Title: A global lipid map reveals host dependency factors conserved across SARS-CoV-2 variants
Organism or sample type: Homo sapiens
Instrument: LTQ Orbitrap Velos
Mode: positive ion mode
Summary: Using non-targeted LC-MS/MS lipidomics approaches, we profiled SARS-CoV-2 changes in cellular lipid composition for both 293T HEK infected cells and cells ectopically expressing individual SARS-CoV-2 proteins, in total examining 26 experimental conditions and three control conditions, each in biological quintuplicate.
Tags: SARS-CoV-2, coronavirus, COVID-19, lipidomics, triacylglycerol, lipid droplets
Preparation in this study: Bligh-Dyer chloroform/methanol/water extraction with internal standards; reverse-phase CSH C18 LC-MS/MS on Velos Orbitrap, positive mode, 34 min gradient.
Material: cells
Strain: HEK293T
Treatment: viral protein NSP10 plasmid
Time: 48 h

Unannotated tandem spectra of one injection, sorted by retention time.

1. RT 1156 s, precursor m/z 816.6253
s [over 30%]: 631.598
m [10 to 30%]: 675.545 / 758.567
w [up to 10%]: 184.093 / 756.549 / 757.834 / 797.821

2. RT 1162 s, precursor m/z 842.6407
s [over 30%]: 701.596 / 783.508 / 784.576
m [10 to 30%]: 657.612 / 760.658
w [up to 10%]: 184.093 / 560.293 / 659.558 / 782.540 / 785.200

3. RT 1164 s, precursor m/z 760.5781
s [over 30%]: 184.013
m [10 to 30%]: 185.015
w [up to 10%]: 186.093 / 413.271 / 441.189 / 478.232 / 506.315 / 700.622 / 701.620 / 717.511

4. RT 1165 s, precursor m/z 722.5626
s [over 30%]: 184.065
m [10 to 30%]: 185.078 / 186.058 / 598.580
w [up to 10%]: 364.328 / 597.481 / 705.423

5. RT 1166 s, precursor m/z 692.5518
s [over 30%]: 184.074
m [10 to 30%]: 185.078 / 186.078
w [up to 10%]: 104.107 / 184.053 / 184.105 / 692.556

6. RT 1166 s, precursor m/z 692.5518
s [over 30%]: 184.035 / 185.044
m [10 to 30%]: 186.037
w [up to 10%]: 269.327 / 450.438 / 451.338 / 452.393 / 480.469

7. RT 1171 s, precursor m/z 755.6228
s [over 30%]: 184.020
m [10 to 30%]: 185.036 / 695.494 / 696.486
w [up to 10%]: 186.045 / 483.432 / 571.657 / 572.602 / 631.600

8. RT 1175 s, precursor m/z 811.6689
s [over 30%]: 184.049 / 753.839
m [10 to 30%]: 185.167 / 208.134 / 714.716 / 753.180
w [up to 10%]: 604.846 / 605.770 / 724.690 / 794.124

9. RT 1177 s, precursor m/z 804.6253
s [over 30%]: 605.564 / 619.555 / 746.561
m [10 to 30%]: 663.571
w [up to 10%]: 184.114 / 631.652 / 717.639 / 744.646 / 761.525 / 787.774

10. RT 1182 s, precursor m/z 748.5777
s [over 30%]: 184.074
m [10 to 30%]: 185.078 / 186.079
w [up to 10%]: 125.001 / 184.046 / 184.098 / 385.276

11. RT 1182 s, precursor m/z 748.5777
s [over 30%]: 184.067 / 364.292
m [10 to 30%]: 185.091 / 385.304
w [up to 10%]: 186.167 / 491.474 / 624.581 / 730.558

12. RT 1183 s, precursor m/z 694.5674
s [over 30%]: 184.074
m [10 to 30%]: 185.078 / 186.079
w [up to 10%]: 104.108 / 184.051 / 694.571
